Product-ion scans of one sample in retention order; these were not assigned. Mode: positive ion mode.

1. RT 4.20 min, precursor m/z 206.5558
mass/charge | 204.0583 | 200.9969 | 200.9785 | 200.9466 | 197.0150 | 196.1138 | 195.0480 | 189.1266 | 182.9721 | 179.0049 | 149.0784 | 128.9579 | 118.9395 | 105.0287 | 81.0251
RA | 5 | 6 | 6 | 4 | 11 | 8 | 29 | 7 | 3 | 8 | 4 | 6 | 3 | 100 | 8

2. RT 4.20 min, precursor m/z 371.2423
mass/charge | 371.2420 | 357.9811 | 353.8759 | 325.3333 | 319.1043 | 307.2743 | 299.1205 | 264.0879 | 257.0470 | 245.0663 | 242.0771 | 215.1288 | 209.0476 | 203.1366 | 202.1641 | 192.0696 | 189.1115 | 189.0818 | 177.0896 | 171.0971 | 149.0554 | 147.0780 | 133.0864 | 127.1080 | 125.0904 | 109.0987 | 97.1058 | 83.0801
RA | 100 | 6 | 6 | 6 | 7 | 5 | 9 | 4 | 4 | 9 | 4 | 4 | 4 | 5 | 5 | 5 | 14 | 7 | 5 | 6 | 31 | 5 | 5 | 20 | 16 | 11 | 9 | 5

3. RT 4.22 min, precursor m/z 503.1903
mass/charge | 338.1369 | 337.1289 | 293.1014 | 193.0822 | 151.0631 | 150.0627 | 149.0570 | 105.0263
RA | 2 | 11 | 11 | 15 | 3 | 9 | 100 | 5

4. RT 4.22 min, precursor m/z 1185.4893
mass/charge | 1185.4908 | 1172.6854 | 1127.4719 | 1126.4736 | 1125.4636 | 1094.0212 | 1069.4578 | 1066.4325 | 1065.4504 | 1005.4378 | 945.3966 | 885.3734 | 842.2409 | 826.3921 | 825.3717 | 766.3461 | 641.2628 | 623.3594 | 623.3212 | 601.2131 | 525.1853 | 505.3075 | 503.2795 | 481.1879 | 444.2687 | 341.1692 | 338.1268 | 256.1468
RA | 100 | 1 | 2 | 3 | 9 | 1 | 1 | 1 | 4 | 1 | 1 | 1 | 1 | 1 | 1 | 1 | 1 | 1 | 1 | 1 | 1 | 1 | 1 | 1 | 1 | 1 | 1 | 1

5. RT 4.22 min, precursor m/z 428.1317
mass/charge | 408.2560 | 407.0507 | 392.2702 | 389.1424 | 367.6690 | 339.1381 | 325.2404 | 290.0676 | 279.2344 | 273.0708 | 272.1205 | 271.0704 | 267.0508 | 244.9803 | 240.0672 | 237.1264 | 219.0543 | 209.1543 | 206.0804 | 204.0553 | 183.0629 | 177.1583 | 167.1396 | 163.0690 | 151.0696 | 149.0574 | 134.1010 | 105.0361
RA | 4 | 4 | 5 | 7 | 9 | 5 | 5 | 5 | 6 | 10 | 5 | 100 | 7 | 4 | 4 | 4 | 9 | 7 | 10 | 6 | 5 | 9 | 8 | 7 | 6 | 6 | 6 | 5

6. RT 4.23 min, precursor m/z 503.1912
mass/charge | 501.3165 | 389.1984 | 387.1989 | 371.1903 | 358.6945 | 337.1260 | 294.1040 | 293.0983 | 265.1414 | 237.1492 | 194.0849 | 193.0860 | 150.0618 | 149.0569 | 105.0275
RA | 4 | 6 | 2 | 3 | 2 | 13 | 2 | 6 | 2 | 2 | 5 | 14 | 14 | 100 | 9

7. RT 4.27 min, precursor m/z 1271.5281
mass/charge | 1271.5273 | 1269.4598 | 1268.5969 | 1267.5212 | 1256.3871 | 1218.4019 | 1214.5167 | 1213.4976 | 1213.3662 | 1212.5043 | 1212.4346 | 1211.5112 | 1173.7942 | 1152.5198 | 1152.4719 | 1151.4846 | 1138.9344 | 1092.4766 | 1091.4767 | 1031.4375 | 953.0331 | 911.3917 | 851.3902 | 650.3342 | 587.3472 | 540.7557 | 239.1366 | 213.1185
RA | 100 | 1 | 1 | 1 | 1 | 1 | 1 | 1 | 1 | 3 | 1 | 5 | 1 | 1 | 2 | 2 | 1 | 1 | 1 | 1 | 1 | 1 | 1 | 1 | 1 | 1 | 1 | 1

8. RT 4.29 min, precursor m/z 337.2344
mass/charge | 337.2346 | 335.2206
RA | 100 | 14

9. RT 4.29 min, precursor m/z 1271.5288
mass/charge | 1271.5299 | 1269.2661 | 1267.9982 | 1267.5878 | 1231.4567 | 1215.4424 | 1213.5088 | 1212.4999 | 1211.5001 | 1209.7205 | 1152.4822 | 1151.4841 | 1091.4722 | 1032.4447 | 971.4187 | 938.4639 | 932.4515 | 911.4032 | 771.2325 | 757.3843 | 625.3296 | 600.3213 | 596.8115 | 584.2471 | 342.1469 | 197.9822 | 195.1172 | 191.0924
RA | 100 | 1 | 1 | 1 | 1 | 1 | 2 | 2 | 6 | 1 | 2 | 2 | 2 | 1 | 1 | 1 | 1 | 1 | 1 | 1 | 1 | 1 | 1 | 1 | 1 | 1 | 1 | 1

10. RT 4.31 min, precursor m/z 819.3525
mass/charge | 819.3567 | 817.4667 | 817.3035 | 816.0231 | 815.8219 | 815.4268 | 801.2122 | 760.3446 | 759.3367 | 699.3064 | 668.1415 | 665.2331 | 590.8174 | 556.2410 | 519.2457 | 518.2755 | 491.2812 | 487.2845 | 475.2326 | 403.2136 | 399.2127 | 381.2040 | 357.1195 | 332.1579 | 245.1356 | 227.1566 | 223.1317 | 183.1141
RA | 100 | 8 | 5 | 5 | 4 | 5 | 5 | 10 | 14 | 7 | 4 | 5 | 6 | 4 | 5 | 5 | 4 | 4 | 4 | 6 | 6 | 4 | 4 | 4 | 7 | 5 | 5 | 5

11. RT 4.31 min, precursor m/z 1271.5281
mass/charge | 1271.5291 | 1269.5861 | 1269.4873 | 1254.7892 | 1254.2860 | 1215.5262 | 1215.5049 | 1212.5068 | 1211.5135 | 1207.3248 | 1161.2771 | 1153.4620 | 1151.4874 | 1093.4830 | 1032.4539 | 855.4139 | 855.3631 | 754.3926 | 736.4117 | 694.3311 | 659.3560 | 615.3364 | 561.6015 | 544.2427 | 497.1384 | 392.2178 | 277.1582 | 249.1658
RA | 100 | 1 | 1 | 1 | 1 | 1 | 1 | 2 | 5 | 1 | 1 | 1 | 3 | 1 | 1 | 2 | 1 | 1 | 1 | 1 | 1 | 1 | 1 | 1 | 1 | 1 | 1 | 1

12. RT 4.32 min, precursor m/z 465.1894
mass/charge | 465.1883 | 463.2651 | 463.2037 | 463.1404 | 462.2329 | 459.2459 | 447.3135 | 443.7699 | 425.3055 | 422.8476 | 419.3079 | 383.3078 | 360.1660 | 344.2024 | 332.1706 | 326.1429 | 289.0163 | 285.1392 | 277.2112 | 255.1731 | 252.1236 | 249.0182 | 231.1356 | 145.0928 | 139.0311 | 128.0700 | 103.0615 | 90.0530
RA | 100 | 20 | 6 | 7 | 10 | 6 | 5 | 6 | 5 | 9 | 11 | 5 | 5 | 5 | 5 | 5 | 6 | 6 | 6 | 6 | 5 | 5 | 6 | 6 | 5 | 6 | 7 | 6

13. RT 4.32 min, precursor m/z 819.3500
mass/charge | 819.3555 | 817.4824 | 816.4371 | 815.9896 | 815.4905 | 760.3314 | 759.3397 | 700.3599 | 699.3060 | 645.3981 | 639.2678 | 550.2596 | 523.2842 | 510.2281 | 507.3380 | 497.5724 | 464.2570 | 449.7829 | 430.0568 | 377.2024 | 371.1776 | 355.1340 | 337.1127 | 279.8391 | 227.1281 | 209.0978 | 183.1139 | 81.0344
RA | 100 | 5 | 6 | 9 | 7 | 12 | 10 | 5 | 6 | 5 | 6 | 5 | 5 | 6 | 6 | 4 | 4 | 5 | 6 | 7 | 5 | 6 | 6 | 6 | 4 | 5 | 5 | 5

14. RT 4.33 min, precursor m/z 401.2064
mass/charge | 401.2071 | 399.3135 | 399.2461 | 399.1968 | 399.1385 | 399.0769 | 385.2537 | 381.1916 | 369.2033 | 345.1407 | 342.1450 | 330.1955 | 311.2925 | 271.0711 | 261.0393 | 239.2583 | 237.1587 | 235.0591 | 234.0717 | 229.0309 | 195.0968 | 191.1719 | 179.0392 | 167.1016 | 133.9691 | 115.9553 | 113.0910 | 111.0784
RA | 100 | 5 | 3 | 2 | 2 | 4 | 2 | 2 | 2 | 7 | 2 | 2 | 2 | 4 | 2 | 2 | 2 | 2 | 2 | 2 | 2 | 2 | 2 | 2 | 2 | 3 | 2 | 2

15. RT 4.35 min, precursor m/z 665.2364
mass/charge | 663.4259 | 353.1268 | 352.1241 | 351.1203 | 338.1100 | 337.1055
RA | 3 | 4 | 18 | 100 | 14 | 64

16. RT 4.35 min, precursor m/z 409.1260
mass/charge | 409.1270 | 407.1525 | 407.1040 | 407.0303 | 392.0718 | 389.2251 | 381.3046 | 371.2689 | 362.1662 | 351.1356 | 319.1204 | 312.9431 | 307.7089 | 289.9388 | 285.1308 | 284.1743 | 247.0912 | 211.1128 | 209.1815 | 201.0162 | 191.1644 | 168.9866 | 167.0678 | 149.0576 | 146.0443 | 144.0218 | 133.0986 | 125.0909
RA | 100 | 13 | 5 | 5 | 8 | 5 | 5 | 7 | 7 | 6 | 7 | 5 | 5 | 8 | 4 | 5 | 7 | 5 | 4 | 5 | 6 | 5 | 5 | 9 | 6 | 5 | 6 | 6

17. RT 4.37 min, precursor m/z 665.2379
mass/charge | 665.2457 | 663.4266 | 663.2170 | 662.4013 | 661.3557 | 623.3584 | 622.2958 | 571.7193 | 566.1987 | 368.7025 | 354.1326 | 353.1245 | 352.1242 | 351.1199 | 351.0212 | 338.1036 | 337.1042 | 336.1300 | 335.1359 | 331.1855 | 278.1689 | 176.1045 | 135.0788
RA | 3 | 19 | 3 | 6 | 2 | 2 | 2 | 2 | 3 | 3 | 3 | 5 | 24 | 100 | 4 | 15 | 85 | 4 | 2 | 3 | 2 | 2 | 2

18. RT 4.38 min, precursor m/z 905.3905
mass/charge | 905.3905 | 903.5656 | 901.4685 | 851.4843 | 847.4055 | 845.3585 | 785.3537 | 666.3165 | 662.2929 | 644.3768 | 641.3967 | 633.2432 | 633.1874 | 595.3067 | 577.3497 | 572.2774 | 564.2172 | 473.1655 | 433.1407 | 426.2349 | 411.2406 | 397.1888 | 390.2025 | 385.3276 | 325.1672 | 298.0664 | 291.1132 | 211.1348
RA | 100 | 8 | 5 | 4 | 5 | 14 | 5 | 3 | 4 | 4 | 4 | 3 | 5 | 3 | 3 | 3 | 3 | 4 | 3 | 4 | 4 | 3 | 4 | 3 | 3 | 3 | 4 | 6

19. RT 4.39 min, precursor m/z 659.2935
mass/charge | 657.3907 | 347.1884 | 346.1827 | 345.1807 | 338.1066 | 337.1041 | 289.1140
RA | 3 | 2 | 18 | 100 | 5 | 15 | 3

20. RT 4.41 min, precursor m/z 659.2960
mass/charge | 657.4271 | 657.3832 | 657.3467 | 626.3246 | 623.2864 | 513.1921 | 484.2096 | 448.7025 | 448.2598 | 437.2638 | 369.2251 | 368.1656 | 347.2224 | 347.1618 | 346.1840 | 345.1792 | 339.1927 | 338.1019 | 337.1033 | 335.2090 | 333.1988 | 319.1630 | 297.1718 | 289.1169 | 250.1661 | 230.1589 | 191.7750 | 89.0555
RA | 9 | 5 | 4 | 3 | 2 | 2 | 2 | 2 | 3 | 2 | 2 | 3 | 4 | 3 | 25 | 100 | 3 | 3 | 17 | 2 | 3 | 2 | 3 | 4 | 2 | 2 | 4 | 4

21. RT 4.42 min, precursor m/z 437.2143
mass/charge | 437.2123 | 435.2740 | 435.2573 | 427.7486 | 425.1678 | 416.3041 | 400.1589 | 399.3292 | 397.1974 | 391.6809 | 363.1407 | 344.8625 | 339.2080 | 305.1176 | 277.9713 | 275.1427 | 271.1541 | 261.2353 | 253.1544 | 229.1152 | 193.1158 | 193.0461 | 163.0710 | 155.1404 | 155.0085 | 149.1594 | 119.0848 | 109.1009
RA | 100 | 9 | 7 | 6 | 6 | 7 | 5 | 8 | 6 | 5 | 10 | 5 | 5 | 5 | 5 | 7 | 5 | 6 | 5 | 5 | 5 | 5 | 6 | 5 | 5 | 6 | 5 | 6

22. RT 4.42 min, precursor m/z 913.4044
mass/charge | 913.4074 | 911.3585 | 909.5837 | 909.5313 | 909.0047 | 895.2509 | 877.4321 | 855.3787 | 853.3552 | 840.7070 | 797.6415 | 685.2554 | 519.3370 | 517.2502 | 477.2507 | 475.0636 | 434.2408 | 417.2478 | 415.2160 | 407.2233 | 373.2007 | 251.1763 | 225.1538 | 199.0740 | 195.0908 | 179.0849 | 167.0722 | 143.0782
RA | 100 | 6 | 5 | 5 | 5 | 5 | 6 | 5 | 5 | 4 | 5 | 5 | 7 | 5 | 5 | 5 | 4 | 5 | 6 | 6 | 5 | 4 | 5 | 4 | 6 | 5 | 4 | 4

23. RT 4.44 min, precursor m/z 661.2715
mass/charge | 659.3815 | 658.3798 | 657.7765 | 641.3597 | 623.4451 | 569.3817 | 502.0692 | 439.2622 | 365.1508 | 365.1213 | 357.1460 | 348.1661 | 347.1590 | 345.1906 | 339.1025 | 338.1022 | 337.1001 | 335.2228 | 331.2153 | 326.1513 | 317.2083 | 291.1577 | 291.0969 | 277.2122 | 253.0998 | 235.9811 | 213.1158 | 89.0557
RA | 30 | 9 | 12 | 12 | 8 | 10 | 9 | 8 | 9 | 8 | 9 | 8 | 100 | 9 | 13 | 16 | 36 | 8 | 10 | 10 | 10 | 11 | 15 | 10 | 9 | 9 | 9 | 8

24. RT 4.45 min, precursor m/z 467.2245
mass/charge | 467.2254 | 465.2813 | 464.2753 | 453.1867 | 449.2877 | 447.2439 | 432.3181 | 407.1989 | 389.1659 | 376.6517 | 374.3152 | 368.1775 | 312.1696 | 307.1153 | 273.1732 | 263.0869 | 246.0965 | 238.0147 | 236.0831 | 233.2226 | 224.0623 | 187.0195 | 183.1015 | 181.1641 | 169.0493 | 163.0824 | 153.0730 | 149.0579
RA | 100 | 8 | 10 | 5 | 6 | 6 | 5 | 15 | 6 | 6 | 6 | 6 | 6 | 5 | 6 | 5 | 6 | 8 | 6 | 6 | 5 | 6 | 9 | 6 | 7 | 5 | 5 | 7

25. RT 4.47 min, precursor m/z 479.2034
mass/charge | 479.2035 | 477.3205 | 477.2684 | 462.2874 | 443.3155 | 441.3231 | 425.2115 | 402.1817 | 390.6677 | 356.0994 | 355.0911 | 349.1440 | 335.2073 | 333.2981 | 319.6713 | 315.2009 | 315.1419 | 315.0132 | 310.1191 | 291.1990 | 287.2724 | 249.1299 | 233.0740 | 215.1171 | 207.1400 | 166.0934 | 155.1048 | 139.0630
RA | 100 | 7 | 6 | 4 | 3 | 6 | 4 | 3 | 3 | 4 | 4 | 4 | 3 | 4 | 3 | 3 | 3 | 3 | 3 | 8 | 4 | 3 | 7 | 4 | 5 | 4 | 4 | 4

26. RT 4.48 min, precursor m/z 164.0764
mass/charge | 164.0748 | 106.0340 | 105.0285
RA | 30 | 18 | 100

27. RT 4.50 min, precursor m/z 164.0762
mass/charge | 164.0787 | 145.0676 | 142.9630 | 135.0408 | 107.0324 | 106.0318 | 105.0291 | 91.0498
RA | 52 | 3 | 3 | 2 | 2 | 21 | 100 | 7

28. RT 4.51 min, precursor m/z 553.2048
mass/charge | 553.2023 | 551.6453 | 551.5701 | 551.3885 | 551.3192 | 551.2366 | 551.1896 | 550.9794 | 550.8266 | 550.6361 | 550.3192 | 549.8179 | 493.2476 | 385.1689 | 334.0996 | 333.0948 | 270.1177 | 251.0711 | 212.1414 | 193.0836 | 188.1018 | 166.0905 | 163.0670 | 149.0571 | 144.0661 | 133.0831 | 124.0786 | 89.0517
RA | 100 | 4 | 10 | 1 | 18 | 2 | 2 | 2 | 1 | 3 | 5 | 2 | 3 | 2 | 2 | 6 | 1 | 1 | 1 | 2 | 1 | 2 | 1 | 10 | 1 | 3 | 1 | 1

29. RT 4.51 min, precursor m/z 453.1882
mass/charge | 453.1886 | 451.3099 | 451.2686 | 451.0115 | 438.3061 | 435.3044 | 415.2761 | 399.2021 | 357.3102 | 337.2082 | 333.0490 | 317.1930 | 307.2278 | 293.0255 | 291.0835 | 260.1531 | 256.1609 | 241.7713 | 240.1002 | 213.1229 | 177.1105 | 158.0889 | 155.1770 | 151.0933 | 151.0682 | 145.1208 | 141.0914 | 85.0986
RA | 100 | 1 | 2 | 1 | 2 | 3 | 1 | 1 | 1 | 1 | 1 | 1 | 1 | 1 | 2 | 1 | 1 | 1 | 1 | 1 | 1 | 1 | 1 | 1 | 1 | 1 | 1 | 1

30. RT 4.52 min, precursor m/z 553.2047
mass/charge | 553.2051 | 551.6556 | 551.5652 | 551.4448 | 551.3209 | 551.2073 | 550.8105 | 550.6710 | 550.6028 | 550.0699 | 549.9798 | 549.8111 | 537.3401 | 431.1664 | 334.1035 | 333.2144 | 333.0969 | 261.1102 | 177.1092 | 177.0824 | 166.0898 | 149.0580 | 144.0754 | 133.0817 | 124.0767 | 121.0595 | 89.0536 | 87.0382
RA | 100 | 11 | 5 | 1 | 18 | 1 | 1 | 1 | 1 | 2 | 1 | 1 | 1 | 2 | 1 | 1 | 5 | 1 | 1 | 1 | 1 | 2 | 1 | 3 | 1 | 1 | 2 | 1

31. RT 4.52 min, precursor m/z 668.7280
mass/charge | 668.7257 | 667.0751 | 666.7217 | 666.4291 | 666.3605 | 665.4349 | 661.4010 | 625.3463 | 495.2665 | 451.2286 | 407.1957 | 363.1769 | 353.1873 | 333.2216 | 311.7017 | 311.1995 | 291.2337 | 254.1415 | 247.2056 | 232.1266 | 221.1353 | 210.1169 | 177.1089 | 166.0878 | 133.0826 | 124.0794 | 117.0907 | 89.0541
RA | 100 | 12 | 4 | 3 | 2 | 2 | 2 | 2 | 1 | 2 | 2 | 2 | 3 | 2 | 2 | 1 | 2 | 3 | 2 | 2 | 2 | 2 | 8 | 3 | 9 | 1 | 2 | 5

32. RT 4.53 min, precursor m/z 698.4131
mass/charge | 698.4102 | 696.7534 | 696.4135 | 696.3228 | 696.0684 | 695.7246 | 695.4441 | 695.3316 | 691.0816 | 682.4124 | 677.3103 | 451.2346 | 355.2252 | 353.1780 | 337.1716 | 336.1681 | 333.7170 | 332.8764 | 311.1955 | 247.2011 | 221.1379 | 210.1137 | 199.1211 | 188.1016 | 177.1103 | 166.0857 | 133.0813 | 89.0528
RA | 100 | 18 | 8 | 2 | 6 | 2 | 3 | 3 | 2 | 2 | 2 | 3 | 3 | 3 | 3 | 2 | 2 | 2 | 3 | 3 | 4 | 3 | 3 | 3 | 7 | 2 | 11 | 3

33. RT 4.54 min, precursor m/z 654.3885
mass/charge | 654.3836 | 652.7161 | 652.3820 | 652.0427 | 651.4214 | 451.2314 | 407.2041 | 353.1790 | 337.1652 | 335.1707 | 333.2146 | 311.2073 | 291.2366 | 265.1432 | 254.1458 | 248.1312 | 247.2054 | 221.1370 | 210.1145 | 199.1204 | 188.1008 | 177.1098 | 175.0987 | 166.0872 | 144.0747 | 133.0826 | 124.0761 | 89.0545
RA | 100 | 11 | 14 | 11 | 2 | 2 | 2 | 3 | 2 | 2 | 1 | 2 | 2 | 2 | 2 | 2 | 2 | 1 | 3 | 1 | 3 | 5 | 1 | 3 | 2 | 6 | 2 | 2

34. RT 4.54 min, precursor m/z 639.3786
mass/charge | 639.3740 | 637.7048 | 637.3630 | 636.4373 | 632.0418 | 495.2524 | 407.2044 | 365.1408 | 311.1996 | 291.2324 | 276.1547 | 254.1439 | 247.2049 | 221.1372 | 219.1210 | 199.1223 | 188.0987 | 177.1089 | 168.1042 | 166.0867 | 165.0892 | 163.0729 | 146.0927 | 144.0759 | 133.0831 | 124.0749 | 117.0874 | 89.0551
RA | 100 | 22 | 20 | 7 | 3 | 2 | 2 | 2 | 3 | 3 | 2 | 3 | 4 | 3 | 2 | 3 | 4 | 11 | 3 | 5 | 3 | 2 | 2 | 2 | 12 | 3 | 3 | 7

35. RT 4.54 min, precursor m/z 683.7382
mass/charge | 683.7330 | 682.0755 | 681.7321 | 681.4717 | 681.3842 | 680.4599 | 680.3986 | 680.3476 | 665.6920 | 430.2207 | 367.1358 | 366.1386 | 365.1348 | 362.1295 | 343.2273 | 341.1264 | 339.1236 | 338.1087 | 337.2017 | 337.1035 | 291.2285 | 289.1891 | 188.0995 | 177.1088 | 166.0839 | 144.0716 | 133.0823 | 89.0538
RA | 100 | 9 | 20 | 5 | 16 | 12 | 4 | 4 | 5 | 4 | 7 | 21 | 19 | 4 | 6 | 4 | 4 | 13 | 4 | 8 | 4 | 4 | 7 | 8 | 4 | 3 | 9 | 5

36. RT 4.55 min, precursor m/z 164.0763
mass/charge | 164.0763 | 106.0323 | 105.0288
RA | 30 | 11 | 100

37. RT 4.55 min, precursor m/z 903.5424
mass/charge | 903.5384 | 901.5539 | 901.0400 | 900.5280 | 871.0305 | 870.5301 | 860.4864 | 860.0051 | 859.5218 | 309.1896 | 291.2324 | 265.1649 | 245.1363 | 221.1399 | 199.1263 | 177.1084 | 133.0826 | 131.0675 | 89.0551
RA | 100 | 8 | 8 | 6 | 1 | 1 | 1 | 1 | 1 | 1 | 2 | 1 | 1 | 1 | 1 | 1 | 2 | 1 | 2

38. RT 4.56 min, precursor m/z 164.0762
mass/charge | 164.0763 | 106.0330 | 105.0291
RA | 33 | 12 | 100

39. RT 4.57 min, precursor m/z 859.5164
mass/charge | 859.5137 | 857.5349 | 857.0190 | 856.5100 | 827.0130 | 826.5034 | 816.9561 | 683.4037 | 495.2528 | 451.2301 | 292.2339 | 291.2352 | 265.1673 | 247.2045 | 243.1520 | 221.1379 | 177.1098 | 175.0954 | 165.0884 | 155.0950 | 133.0815 | 131.0670 | 89.0554
RA | 100 | 7 | 7 | 4 | 1 | 1 | 1 | 1 | 1 | 1 | 1 | 2 | 1 | 1 | 1 | 2 | 2 | 1 | 1 | 1 | 3 | 1 | 1

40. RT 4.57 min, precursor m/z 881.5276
mass/charge | 881.5264 | 879.5512 | 879.0392 | 878.5211 | 871.0294 | 850.0268 | 849.5278 | 849.0250 | 848.5176 | 705.9279 | 355.2291 | 353.2177 | 291.2295 | 265.1638 | 247.2062 | 225.1301 | 221.1380 | 188.1009 | 177.1086 | 175.0938 | 166.0895 | 163.0713 | 155.0942 | 133.0827 | 89.0551
RA | 100 | 5 | 8 | 4 | 1 | 1 | 1 | 1 | 1 | 1 | 1 | 1 | 2 | 1 | 1 | 1 | 1 | 2 | 1 | 1 | 1 | 1 | 1 | 3 | 2

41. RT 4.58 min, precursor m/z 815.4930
mass/charge | 815.4861 | 813.5046 | 813.0011 | 812.4791 | 804.4795 | 782.9885 | 782.4871 | 335.2599 | 298.1703 | 292.2373 | 291.2302 | 287.1825 | 265.1659 | 247.2057 | 243.1492 | 221.1370 | 219.1217 | 199.1251 | 177.1110 | 175.0943 | 155.0973 | 133.0819 | 131.0668 | 124.0774 | 121.0609 | 117.0898 | 89.0548 | 87.0389
RA | 100 | 9 | 8 | 6 | 1 | 1 | 1 | 1 | 1 | 1 | 3 | 1 | 2 | 1 | 1 | 2 | 1 | 1 | 5 | 1 | 1 | 5 | 1 | 1 | 1 | 1 | 2 | 1

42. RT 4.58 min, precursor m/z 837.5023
mass/charge | 837.4996 | 835.5184 | 835.0186 | 834.4890 | 805.5024 | 804.9991 | 804.4989 | 794.4539 | 365.1349 | 355.2283 | 335.2586 | 309.1931 | 292.2398 | 291.2309 | 265.1659 | 254.1411 | 247.2055 | 243.1544 | 221.1375 | 209.1152 | 199.1205 | 177.1104 | 175.0936 | 166.0878 | 165.0912 | 133.0820 | 117.0870 | 89.0550
RA | 100 | 9 | 8 | 4 | 1 | 2 | 1 | 1 | 1 | 1 | 1 | 1 | 1 | 3 | 2 | 1 | 2 | 1 | 2 | 1 | 1 | 4 | 1 | 1 | 1 | 4 | 1 | 2

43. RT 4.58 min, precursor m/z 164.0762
mass/charge | 164.0760 | 106.0329 | 105.0290
RA | 26 | 10 | 100

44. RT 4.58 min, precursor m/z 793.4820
mass/charge | 793.4738 | 791.4911 | 790.9835 | 790.4636 | 760.9659 | 760.4670 | 451.2279 | 353.2154 | 335.2617 | 292.2356 | 291.2330 | 265.1629 | 248.2074 | 247.2052 | 243.1496 | 221.1370 | 210.1145 | 199.1230 | 177.1098 | 165.0867 | 155.0950 | 146.0909 | 133.0825 | 131.0684 | 127.1446 | 89.0546 | 87.0377 | 85.0957
RA | 100 | 7 | 11 | 7 | 1 | 1 | 1 | 1 | 1 | 1 | 2 | 2 | 1 | 2 | 1 | 3 | 1 | 1 | 6 | 1 | 1 | 1 | 9 | 1 | 1 | 4 | 1 | 1

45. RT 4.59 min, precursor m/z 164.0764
mass/charge | 164.0767 | 106.0329 | 105.0290
RA | 34 | 11 | 100

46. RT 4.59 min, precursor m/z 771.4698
mass/charge | 771.4602 | 769.4799 | 768.9767 | 768.4509 | 739.4594 | 397.2384 | 335.2585 | 309.1927 | 292.2358 | 291.2321 | 265.1651 | 247.2056 | 243.1511 | 221.1383 | 209.1159 | 199.1238 | 188.1005 | 178.1153 | 177.1102 | 166.0883 | 165.0904 | 155.0964 | 146.0904 | 144.0726 | 133.0824 | 131.0664 | 89.0551 | 87.0381
RA | 100 | 8 | 12 | 6 | 1 | 1 | 1 | 1 | 1 | 4 | 2 | 2 | 2 | 4 | 1 | 2 | 1 | 1 | 7 | 1 | 1 | 2 | 1 | 1 | 9 | 1 | 5 | 2

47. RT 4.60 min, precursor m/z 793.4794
mass/charge | 793.4738 | 791.4880 | 790.9823 | 790.4638 | 782.4774 | 760.9766 | 760.4651 | 495.2591 | 451.2360 | 333.2169 | 292.2415 | 291.2314 | 287.1801 | 265.1621 | 247.2064 | 221.1377 | 199.1240 | 188.1022 | 177.1105 | 175.0928 | 165.0891 | 155.0967 | 133.0821 | 131.0686 | 124.0759 | 117.0878 | 89.0538 | 87.0398
RA | 100 | 6 | 9 | 4 | 1 | 2 | 2 | 1 | 1 | 1 | 1 | 3 | 1 | 2 | 2 | 3 | 1 | 1 | 7 | 1 | 1 | 1 | 6 | 2 | 1 | 2 | 2 | 2

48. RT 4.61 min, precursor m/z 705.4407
mass/charge | 702.9380 | 367.1418 | 366.1398 | 365.1364 | 221.1373 | 177.1107 | 133.0825
RA | 3 | 2 | 19 | 100 | 2 | 3 | 3

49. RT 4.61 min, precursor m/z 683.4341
mass/charge | 681.4328 | 680.9268 | 680.4020 | 366.1395 | 365.1387 | 335.2610 | 309.1909 | 292.2343 | 291.2312 | 265.1648 | 247.2038 | 243.1507 | 221.1371 | 199.1250 | 177.1104 | 175.0963 | 165.0882 | 155.0967 | 146.0906 | 133.0828 | 131.0670 | 127.1448 | 124.0770 | 121.0601 | 102.0625 | 89.0548 | 87.0388 | 85.0959
RA | 27 | 31 | 27 | 6 | 10 | 8 | 9 | 7 | 42 | 21 | 21 | 26 | 39 | 30 | 63 | 15 | 13 | 22 | 11 | 100 | 8 | 8 | 11 | 16 | 7 | 39 | 15 | 12

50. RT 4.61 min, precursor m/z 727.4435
mass/charge | 727.4355 | 725.4584 | 724.9528 | 724.4255 | 716.9542 | 694.9329 | 292.2356 | 291.2324 | 287.1765 | 265.1657 | 247.2057 | 243.1516 | 221.1377 | 199.1236 | 177.1100 | 175.0949 | 166.0876 | 165.0896 | 155.0968 | 146.0898 | 133.0830 | 131.0666 | 124.0769 | 121.0603 | 117.0872 | 102.0630 | 89.0545 | 87.0391
RA | 100 | 6 | 7 | 3 | 1 | 1 | 1 | 3 | 1 | 1 | 2 | 2 | 2 | 2 | 5 | 1 | 1 | 1 | 2 | 1 | 8 | 1 | 1 | 1 | 1 | 1 | 4 | 1

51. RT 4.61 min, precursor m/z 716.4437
mass/charge | 716.4388 | 714.4140 | 713.9113 | 713.4077 | 653.8724 | 495.2569 | 451.2318 | 355.2263 | 333.2150 | 311.2013 | 298.1667 | 291.2329 | 276.1566 | 254.1432 | 247.2044 | 232.1282 | 221.1375 | 210.1158 | 188.1019 | 177.1100 | 175.0943 | 166.0886 | 165.0889 | 144.0741 | 133.0822 | 117.0883 | 89.0549 | 87.0390
RA | 58 | 21 | 47 | 48 | 18 | 19 | 23 | 24 | 43 | 22 | 26 | 58 | 42 | 45 | 36 | 43 | 35 | 32 | 43 | 84 | 23 | 45 | 18 | 53 | 100 | 20 | 58 | 28

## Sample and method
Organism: Homo sapiens
Acquired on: maXis
Clinical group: healthy
Material: skin
Project: DrugMetabolism
Keywords: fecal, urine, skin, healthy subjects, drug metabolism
